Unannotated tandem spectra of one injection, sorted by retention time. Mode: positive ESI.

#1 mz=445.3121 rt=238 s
**dominant (over 50%)** 133.053, 357.163, 251.096, 177.099, 145.051, 189.038
**major (15 to 50%)** 295.103, 239.118, 401.175, 215.094

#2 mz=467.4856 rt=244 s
**dominant (over 50%)** 423.191, 424.194, 449.134
**major (15 to 50%)** 405.093, 353.032, 270.992, 361.069, 366.936, 311.088, 163.116

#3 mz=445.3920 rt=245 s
**dominant (over 50%)** 133.069, 177.053, 357.168
**major (15 to 50%)** 295.124, 251.139, 239.126, 189.054, 401.174, 215.102, 221.057

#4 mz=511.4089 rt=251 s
**dominant (over 50%)** 467.222
**major (15 to 50%)** 475.057, 281.115, 468.155, 449.284
**minor (4 to 15%)** 267.081, 493.109, 423.141, 493.939, 215.021

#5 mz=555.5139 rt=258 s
**dominant (over 50%)** 511.201
**major (15 to 50%)** 423.178, 449.208, 467.186, 256.991, 493.288, 261.055, 213.022
**minor (4 to 15%)** 524.069, 537.122

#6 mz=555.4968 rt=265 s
**dominant (over 50%)** 511.202, 361.135, 493.163
**major (15 to 50%)** 537.153, 365.178, 512.410, 362.258, 258.960, 449.060, 351.928

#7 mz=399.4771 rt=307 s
**dominant (over 50%)** 381.135, 214.088, 382.047, 339.157, 380.176
**major (15 to 50%)** 171.006, 177.058, 355.077, 270.972, 369.073

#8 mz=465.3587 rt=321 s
**dominant (over 50%)** 447.131, 446.195
**major (15 to 50%)** 454.739, 448.162, 422.095, 445.143, 239.049, 423.239, 449.103, 221.114

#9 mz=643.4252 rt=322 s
**dominant (over 50%)** 641.266, 599.233, 624.180, 623.132
**major (15 to 50%)** 625.143, 627.207, 581.218, 555.232, 579.246, 626.113

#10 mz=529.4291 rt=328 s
**dominant (over 50%)** 269.107, 511.089
**major (15 to 50%)** 512.039, 510.212, 283.056, 402.052, 520.209, 383.142, 368.050
**minor (4 to 15%)** 513.067

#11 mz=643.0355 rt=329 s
**dominant (over 50%)** 623.142
**major (15 to 50%)** 624.120, 488.148
**minor (4 to 15%)** 379.116, 625.102, 599.299, 489.174, 626.190, 504.112

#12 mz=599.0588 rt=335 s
**dominant (over 50%)** 562.086, 436.099, 368.054, 580.115
**major (15 to 50%)** 445.083, 563.135, 326.081, 408.110, 555.250, 579.110

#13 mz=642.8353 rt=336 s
**dominant (over 50%)** 623.168
**major (15 to 50%)** 624.125
**minor (4 to 15%)** 488.106, 625.117, 486.160, 504.122

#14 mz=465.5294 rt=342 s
**dominant (over 50%)** 379.101, 249.015
**major (15 to 50%)** 380.122
**minor (4 to 15%)** 447.089, 239.043, 448.115, 323.071, 250.047, 381.265, 448.958

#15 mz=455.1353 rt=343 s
**dominant (over 50%)** 309.091, 437.116, 265.049, 283.018, 438.178, 318.953
**major (15 to 50%)** 195.063, 190.965, 310.070, 393.058

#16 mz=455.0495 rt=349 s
**dominant (over 50%)** 319.027, 190.991
**major (15 to 50%)** 435.103, 162.984, 437.109, 436.116, 438.156
**minor (4 to 15%)** 320.043, 283.039, 309.057

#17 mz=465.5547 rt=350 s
**dominant (over 50%)** 447.141, 239.043, 449.102, 379.110, 446.136, 249.044
**major (15 to 50%)** 421.131, 404.321, 448.168, 241.012

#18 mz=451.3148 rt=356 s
**dominant (over 50%)** 433.037, 415.035, 340.997
**major (15 to 50%)** 387.038, 359.050, 342.000, 289.020, 271.027, 434.054, 329.035

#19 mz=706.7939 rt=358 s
**dominant (over 50%)** 560.348
**major (15 to 50%)** 561.332, 398.352
**minor (4 to 15%)** 399.335, 562.386, 380.352

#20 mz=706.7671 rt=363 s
**dominant (over 50%)** 560.340
**major (15 to 50%)** 398.310, 561.379
**minor (4 to 15%)** 399.307, 380.263

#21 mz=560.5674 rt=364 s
**dominant (over 50%)** 398.301
**major (15 to 50%)** 399.332, 380.230, 543.074, 381.276, 542.210
**minor (4 to 15%)** 515.135, 366.334, 541.066, 544.019

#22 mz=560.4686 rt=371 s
**dominant (over 50%)** 429.160, 543.114, 398.342
**major (15 to 50%)** 541.126, 401.160, 542.119, 544.162, 399.311, 501.095, 525.207

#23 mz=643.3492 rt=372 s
**dominant (over 50%)** 488.109
**major (15 to 50%)** 364.104, 625.128, 489.117
**minor (4 to 15%)** 491.183, 626.206, 365.091, 462.125, 460.103, 461.187

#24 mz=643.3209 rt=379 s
**dominant (over 50%)** 643.315
**major (15 to 50%)** 626.079, 488.053, 624.174, 599.214, 625.028
**minor (4 to 15%)** 624.368, 538.100, 600.118, 627.284

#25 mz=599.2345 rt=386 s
**dominant (over 50%)** 599.226
**major (15 to 50%)** 555.263, 581.167, 580.141, 582.226, 463.128, 579.113, 372.150
**minor (4 to 15%)** 405.118, 493.190

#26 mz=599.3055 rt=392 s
**dominant (over 50%)** 463.083
**major (15 to 50%)** 555.170
**minor (4 to 15%)** 464.094, 580.014, 319.025, 581.172, 317.037, 582.217, 371.107, 493.240

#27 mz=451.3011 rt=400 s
**dominant (over 50%)** 433.082
**major (15 to 50%)** 220.986, 434.091
**minor (4 to 15%)** 203.037, 387.006, 273.034, 329.028, 415.009, 289.055, 307.000

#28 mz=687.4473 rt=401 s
**dominant (over 50%)** 668.363, 643.235, 669.193
**major (15 to 50%)** 670.266, 460.238, 668.052, 685.392, 581.257, 625.199, 461.345

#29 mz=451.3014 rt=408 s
**dominant (over 50%)** 433.085
**major (15 to 50%)** 432.284, 209.012, 434.143, 321.046
**minor (4 to 15%)** 221.026, 273.044, 335.045, 202.965, 388.079

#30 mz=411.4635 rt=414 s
**dominant (over 50%)** 185.081, 311.089, 312.092
**major (15 to 50%)** 313.114, 269.066, 393.239
**minor (4 to 15%)** 186.114, 367.146, 283.118, 295.122

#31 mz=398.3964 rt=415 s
**dominant (over 50%)** 327.265, 253.171, 383.252, 157.095
**major (15 to 50%)** 159.124, 382.289, 380.266, 396.243, 145.089, 328.252

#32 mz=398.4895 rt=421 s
**dominant (over 50%)** 379.163
**major (15 to 50%)** 380.182, 342.346, 362.191, 327.277, 381.161, 382.298, 361.225, 157.056, 388.160

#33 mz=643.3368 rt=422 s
**dominant (over 50%)** 624.175, 599.283, 623.203, 625.143
**major (15 to 50%)** 626.112, 581.254, 481.223, 612.174, 364.027, 552.053

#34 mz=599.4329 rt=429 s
**dominant (over 50%)** 555.291, 580.260
**major (15 to 50%)** 582.169, 511.243, 581.262, 463.080, 583.120, 458.491, 467.156, 552.115

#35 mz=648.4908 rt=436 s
**dominant (over 50%)** 391.920
**major (15 to 50%)** 392.914, 334.975, 364.975
**minor (4 to 15%)** 362.964, 361.974, 311.920, 333.967, 489.062, 519.863

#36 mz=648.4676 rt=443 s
**dominant (over 50%)** 629.207, 630.162, 631.086
**major (15 to 50%)** 405.292, 423.176, 403.204, 611.174, 391.912, 637.572, 631.369

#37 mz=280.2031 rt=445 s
**dominant (over 50%)** 180.023
**major (15 to 50%)** 261.240, 264.065, 182.109, 181.081, 135.044, 208.047
**minor (4 to 15%)** 157.027, 235.155, 171.117

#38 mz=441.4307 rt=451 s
**dominant (over 50%)** 423.270
**major (15 to 50%)** 422.236, 395.296, 424.284, 405.224, 377.235
**minor (4 to 15%)** 406.320, 387.264, 407.333, 371.271

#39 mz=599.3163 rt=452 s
**dominant (over 50%)** 581.161, 555.263, 580.155
**major (15 to 50%)** 563.164, 537.205, 579.462, 423.105, 553.319, 522.196, 449.170

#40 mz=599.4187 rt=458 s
**dominant (over 50%)** 555.213, 511.131, 582.180, 580.183, 581.166, 540.134, 513.189, 462.947
**major (15 to 50%)** 483.163, 564.165

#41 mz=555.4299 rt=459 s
**dominant (over 50%)** 537.137, 538.133, 511.197, 536.248
**major (15 to 50%)** 539.204, 497.113, 427.186, 490.043, 525.210, 435.174

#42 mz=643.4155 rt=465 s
**dominant (over 50%)** 599.299, 625.201
**major (15 to 50%)** 581.232, 624.112, 493.173, 626.274, 537.142, 353.103, 530.017, 586.053

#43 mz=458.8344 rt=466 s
**dominant (over 50%)** 441.267, 439.230
**major (15 to 50%)** 421.278, 440.264, 423.247, 403.207, 405.248, 442.290, 411.238, 424.265

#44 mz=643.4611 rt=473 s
**dominant (over 50%)** 626.209, 624.378, 599.283, 625.192
**major (15 to 50%)** 598.286, 597.165, 600.199, 627.166, 582.037, 601.207

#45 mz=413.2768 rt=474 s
**dominant (over 50%)** 395.192, 185.076, 312.153
**major (15 to 50%)** 311.034, 394.184, 313.191, 393.268, 269.109, 343.180
**minor (4 to 15%)** 349.142

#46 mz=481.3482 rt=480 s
**dominant (over 50%)** 377.141, 379.115
**major (15 to 50%)** 349.085, 249.046, 267.028, 378.115
**minor (4 to 15%)** 361.093, 380.117, 462.059, 421.117

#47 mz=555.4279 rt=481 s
**dominant (over 50%)** 536.187, 537.030, 511.183, 538.235, 539.036
**major (15 to 50%)** 497.270, 449.126, 525.090, 495.897, 519.263

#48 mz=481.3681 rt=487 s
**dominant (over 50%)** 335.041, 379.113
**major (15 to 50%)** 249.019, 463.215, 377.124, 267.009
**minor (4 to 15%)** 462.172, 421.167, 461.238, 336.143

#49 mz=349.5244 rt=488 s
**dominant (over 50%)** 331.157, 313.182
**major (15 to 50%)** 187.087, 257.113, 215.089, 285.207, 243.085
**minor (4 to 15%)** 295.210, 201.062, 314.153

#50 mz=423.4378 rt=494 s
**dominant (over 50%)** 279.111
**major (15 to 50%)** 405.240
**minor (4 to 15%)** 387.280, 280.105, 265.135, 239.064, 307.160, 406.194, 297.065, 388.220

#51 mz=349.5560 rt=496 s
**dominant (over 50%)** 332.169, 313.130, 331.067, 187.089, 330.185
**major (15 to 50%)** 315.115, 325.086, 211.076, 306.994, 249.146

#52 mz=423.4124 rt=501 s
**dominant (over 50%)** 405.287, 406.261, 295.157, 404.235
**major (15 to 50%)** 387.231, 351.174, 407.281, 333.144, 279.092, 368.963

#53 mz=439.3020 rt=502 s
**dominant (over 50%)** 419.228, 421.234
**major (15 to 50%)** 409.277, 420.238, 422.217, 367.155, 391.229, 349.174
**minor (4 to 15%)** 403.224, 351.189

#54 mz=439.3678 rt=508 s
**dominant (over 50%)** 421.277
**major (15 to 50%)** 422.207, 420.265
**minor (4 to 15%)** 419.215, 403.242, 297.088, 281.145, 423.251, 259.206, 251.146

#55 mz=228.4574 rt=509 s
**dominant (over 50%)** 109.115, 179.990, 209.058
**major (15 to 50%)** 140.897, 199.147, 171.053, 179.146, 213.054, 154.959
**minor (4 to 15%)** 167.146

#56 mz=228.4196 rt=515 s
**dominant (over 50%)** 209.135, 208.143, 183.013, 175.209, 194.991
**major (15 to 50%)** 181.154, 138.959, 210.008, 186.885, 224.803

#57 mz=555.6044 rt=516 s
**dominant (over 50%)** 539.220, 511.267, 537.110, 508.166, 536.272
**major (15 to 50%)** 538.296, 427.281, 457.220, 247.202, 495.245

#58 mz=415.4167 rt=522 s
**dominant (over 50%)** 119.097
**major (15 to 50%)** 295.055, 397.157, 133.048
**minor (4 to 15%)** 277.053, 247.046, 127.076, 120.080, 117.052, 279.072

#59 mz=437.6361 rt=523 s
**dominant (over 50%)** 303.080
**major (15 to 50%)** 419.218, 421.234, 420.224
**minor (4 to 15%)** 304.069, 337.080, 297.095, 403.175, 418.113, 259.103

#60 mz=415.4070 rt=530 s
**dominant (over 50%)** 119.096
**major (15 to 50%)** 295.034, 397.103
**minor (4 to 15%)** 133.064, 277.035, 120.062, 258.987, 396.280, 127.050, 282.259

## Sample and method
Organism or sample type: Fungi
Acquired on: amaZon X
Preparation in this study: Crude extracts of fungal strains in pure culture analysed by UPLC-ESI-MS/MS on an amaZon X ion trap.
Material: crude extract of pure fungal culture
Setting: root endosphere isolate
Method: UPLC-ESI-MS/MS, amaZon X
Study: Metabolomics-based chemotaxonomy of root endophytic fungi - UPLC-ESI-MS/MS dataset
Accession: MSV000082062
